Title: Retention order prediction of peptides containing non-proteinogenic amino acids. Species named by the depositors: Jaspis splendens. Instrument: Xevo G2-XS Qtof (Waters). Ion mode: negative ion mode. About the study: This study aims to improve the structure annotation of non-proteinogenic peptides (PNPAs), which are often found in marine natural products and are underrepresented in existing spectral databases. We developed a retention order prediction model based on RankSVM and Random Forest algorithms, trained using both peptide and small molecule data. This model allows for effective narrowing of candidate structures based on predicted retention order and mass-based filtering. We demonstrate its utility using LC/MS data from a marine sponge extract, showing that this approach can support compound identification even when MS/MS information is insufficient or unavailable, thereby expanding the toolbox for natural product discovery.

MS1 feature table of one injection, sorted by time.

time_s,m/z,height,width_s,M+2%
109,162.839,2.6e2,1,-
109,235.926,2.5e2,1,-
109,312.093,2.6e2,2,-
110,235.931,3.1e2,1,-
110,101.940,3.3e2,1,-
110,134.048,3.2e2,1,-
110,146.940,2.7e2,1,-
110,145.930,5.4e2,1,-
110,102.948,2.5e2,2,-
110,199.808,5.2e2,1,-
111,91.003,3.6e2,2,-
111,116.927,2.6e2,1,-
111,125.873,2.6e2,1,-
111,146.936,2.9e2,0,-
111,91.001,2.9e2,1,-
112,125.881,2.7e2,1,-
112,102.951,4.0e2,0,-
112,199.803,4.6e2,1,-
113,235.926,4.4e2,1,-
113,125.874,3.5e2,1,-
113,91.002,2.7e2,1,-
113,145.936,2.8e2,2,-
113,207.834,2.5e2,2,-
114,199.806,4.0e2,1,-
114,146.939,3.2e2,1,-
114,101.937,2.6e2,1,-
115,91.002,3.2e2,1,-
115,205.841,2.9e2,1,-
115,125.871,3.2e2,2,-
115,199.806,3.2e2,3,-
115,145.930,5.0e2,2,-
116,146.935,2.7e2,2,-
116,116.927,3.5e2,1,-
116,235.927,3.8e2,2,-
117,146.940,4.4e2,1,-
117,125.876,3.0e2,2,-
117,145.936,2.5e2,0,-
117,199.811,3.5e2,1,-
118,91.001,2.7e2,1,-
118,145.932,5.0e2,1,-
118,205.843,2.8e2,2,-
119,195.814,4.9e2,1,-
119,207.837,2.8e2,0,-
119,137.011,2.6e2,1,-
119,125.875,2.8e2,1,-
119,102.947,3.0e2,1,-
119,235.928,5.6e2,1,-
120,146.936,2.6e2,4,-
120,102.949,3.4e2,1,-
120,91.003,3.5e2,1,-
121,145.928,3.7e2,1,-
121,145.933,4.9e2,1,-
121,101.941,2.9e2,1,-
121,127.874,2.4e2,1,-
121,195.809,3.8e2,1,-
121,125.872,4.0e2,2,-
121,102.952,2.9e2,1,-
121,308.103,2.5e2,1,-
122,135.906,2.8e2,1,-
122,235.925,4.5e2,1,-
122,205.842,3.4e2,1,-
122,101.942,2.9e2,1,-
123,199.804,4.9e2,3,-
123,145.930,4.1e2,1,-
123,102.952,2.6e2,1,-
123,207.837,2.6e2,1,-
123,102.942,2.6e2,1,-
124,102.950,3.6e2,1,-
124,146.938,3.2e2,2,-
124,101.942,3.8e2,0,-
125,102.955,2.5e2,1,-
125,235.923,3.7e2,1,-
125,145.930,6.1e2,3,-
125,116.928,3.1e2,2,-
127,207.838,3.8e2,2,-
127,160.842,2.8e2,2,-
127,102.948,2.8e2,2,-
127,116.931,2.9e2,0,-
127,127.868,3.0e2,1,-
127,102.948,3.1e2,0,-
128,235.926,3.8e2,2,-
128,235.922,4.6e2,1,-
128,91.004,4.2e2,1,-
128,125.873,3.6e2,2,-
128,101.939,3.2e2,1,-
128,101.944,2.7e2,1,-
129,116.928,3.5e2,2,-
129,146.935,2.6e2,1,-
129,197.817,3.3e2,1,-
129,145.936,2.4e2,1,-
130,145.930,4.6e2,4,-
130,205.839,3.0e2,0,-
131,235.924,2.8e2,2,-
131,116.931,3.0e2,1,-
132,207.833,2.8e2,1,-
132,116.929,3.2e2,1,-
133,195.820,2.7e2,1,-
133,125.872,4.4e2,2,-
133,199.810,2.4e2,0,-
133,146.938,3.1e2,1,-
134,102.946,3.2e2,1,-
134,199.807,4.0e2,1,-
135,195.808,6.0e2,1,-
135,195.825,4.3e2,0,-
135,205.839,3.1e2,0,-
135,235.924,3.5e2,1,-
135,160.838,2.6e2,1,-
135,199.802,3.9e2,2,-
136,101.940,2.4e2,2,-
137,207.836,3.8e2,1,-
137,145.931,4.1e2,1,-
137,205.843,3.0e2,1,-
137,101.943,4.7e2,1,-
137,235.928,3.4e2,3,-
138,164.071,5.3e2,2,-
139,205.837,2.6e2,2,-
139,235.926,4.6e2,1,-
139,102.945,2.6e2,1,-
139,116.927,3.0e2,2,-
139,205.841,2.7e2,1,-
139,127.870,2.6e2,1,-
140,146.938,2.9e2,1,-
140,145.929,4.0e2,1,-
140,336.097,4.8e2,0,-
140,102.952,3.0e2,1,-
140,91.002,2.6e2,1,-
140,101.940,2.7e2,1,-
141,159.049,3.1e2,1,-
141,390.015,2.9e2,3,-
141,145.931,4.4e2,1,-
141,452.931,3.6e2,1,-
142,199.801,3.8e2,2,-
142,205.846,2.8e2,1,-
142,195.807,4.2e2,2,-
142,159.049,3.6e2,1,-
142,145.934,4.8e2,1,-
142,435.014,6.2e2,1,-
142,235.926,4.5e2,0,-
142,195.821,2.4e2,1,-
143,116.927,4.8e2,1,-
143,337.095,3.4e2,1,-
143,159.044,2.9e2,0,-
143,415.962,3.4e2,1,-
143,435.019,3.6e2,1,-
143,416.959,3.9e2,1,-
144,337.101,3.7e2,1,-
144,416.947,3.7e2,1,-
144,199.808,3.6e2,1,-
144,205.845,3.1e2,1,-
144,328.067,4.0e2,1,-
144,235.924,3.5e2,2,-
145,190.071,5.0e2,1,-
145,102.947,3.0e2,1,-
145,326.082,2.7e2,1,-
145,127.870,2.9e2,1,-
146,91.005,2.6e2,2,-
146,235.928,3.8e2,4,-
146,205.844,2.8e2,1,-
146,336.099,2.8e2,1,-
146,292.086,2.6e2,1,-
146,435.017,2.6e2,1,-
146,91.002,3.0e2,1,-
146,292.071,2.4e2,2,-
147,306.082,2.5e2,1,-
147,292.080,3.0e2,1,-
147,116.930,3.0e2,2,-
147,160.842,2.6e2,1,-
147,306.087,3.2e2,0,-
148,146.938,3.3e2,1,-
148,145.931,6.3e2,2,-
148,199.809,4.5e2,1,-
148,306.083,4.4e2,1,-
148,235.929,3.5e2,1,-
148,116.926,2.6e2,1,-
148,125.872,2.7e2,2,-
148,146.943,2.4e2,2,-
148,205.845,2.6e2,1,-
148,306.089,4.8e2,1,-
149,195.815,5.5e2,2,-
149,145.936,3.1e2,1,-
149,207.837,2.9e2,2,-
149,306.078,2.6e2,1,-
149,291.085,3.7e2,1,-
149,102.945,3.0e2,1,-
149,125.873,4.0e2,1,-
149,160.841,2.9e2,1,-
150,290.093,2.5e2,1,-
150,468.030,4.5e2,0,-
150,199.801,2.6e2,1,-
151,323.110,2.9e2,1,-
151,449.954,2.6e2,0,-
151,483.940,2.4e2,1,-
151,125.870,3.4e2,1,-
151,449.963,3.8e2,1,-
152,468.018,4.5e2,1,-
152,125.874,2.8e2,1,-
152,91.002,2.5e2,1,-
152,323.099,4.7e2,2,-
152,447.968,4.4e2,2,-
152,468.034,2.7e2,1,-
